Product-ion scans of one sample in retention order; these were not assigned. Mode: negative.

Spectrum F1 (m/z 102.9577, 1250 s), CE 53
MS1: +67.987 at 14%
+++, 20-100%: 55.4471, 57.0346, 69.1209

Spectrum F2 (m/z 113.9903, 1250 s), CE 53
+++, 20-100%: 63.9534, 68.9959, 69.9992, 70.0549

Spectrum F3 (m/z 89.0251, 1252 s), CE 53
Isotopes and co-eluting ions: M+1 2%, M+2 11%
+++, 20-100%: 89.0252 | +, 0-5%: 71.0141, 81.8935, 87.0093

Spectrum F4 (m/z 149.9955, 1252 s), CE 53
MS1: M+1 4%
+++, 20-100%: 54.9411, 91.9922, 105.8459, 121.8482, 130.0755, 149.9958

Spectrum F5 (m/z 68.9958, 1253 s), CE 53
+++, 20-100%: 54.4869

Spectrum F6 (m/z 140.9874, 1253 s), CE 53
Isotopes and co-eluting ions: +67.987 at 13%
+++, 20-100%: 55.9158, 57.2240, 66.1654, 67.8081, 69.6715, 71.4374, 74.7432, 138.7454

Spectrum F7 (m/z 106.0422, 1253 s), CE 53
+++, 20-100%: 63.6254, 66.8501, 67.0168, 88.5231, 91.9902

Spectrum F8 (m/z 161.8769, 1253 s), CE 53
+++, 20-100%: 70.0755, 91.9896, 143.8667, 161.8775

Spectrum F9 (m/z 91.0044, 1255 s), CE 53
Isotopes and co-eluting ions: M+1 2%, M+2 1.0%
+++, 20-100%: 64.6144, 78.1048

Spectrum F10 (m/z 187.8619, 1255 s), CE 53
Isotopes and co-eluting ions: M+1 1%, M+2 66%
+++, 20-100%: 61.9883, 141.8693, 159.8800 | ++, 5-20%: 187.8619

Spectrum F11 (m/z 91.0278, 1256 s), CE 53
+++, 20-100%: 56.7736, 68.9815, 69.3350, 86.4939, 91.0304

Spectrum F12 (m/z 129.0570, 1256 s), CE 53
+++, 20-100%: 84.9437 | ++, 5-20%: 53.9177, 77.8871, 108.8872, 120.9804

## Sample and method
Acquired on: Thermo Q Exactive Orbitrap
Study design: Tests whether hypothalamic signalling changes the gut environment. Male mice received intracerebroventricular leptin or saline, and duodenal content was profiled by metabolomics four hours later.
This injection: run type: pooled QC; material: Duodenum; sample source: Quality Control; chromatography: HILIC; Merck SeQuant ZIC-HILIC (150 x 2.1 mm, 5 µm); treatment group: Quality Control
Title: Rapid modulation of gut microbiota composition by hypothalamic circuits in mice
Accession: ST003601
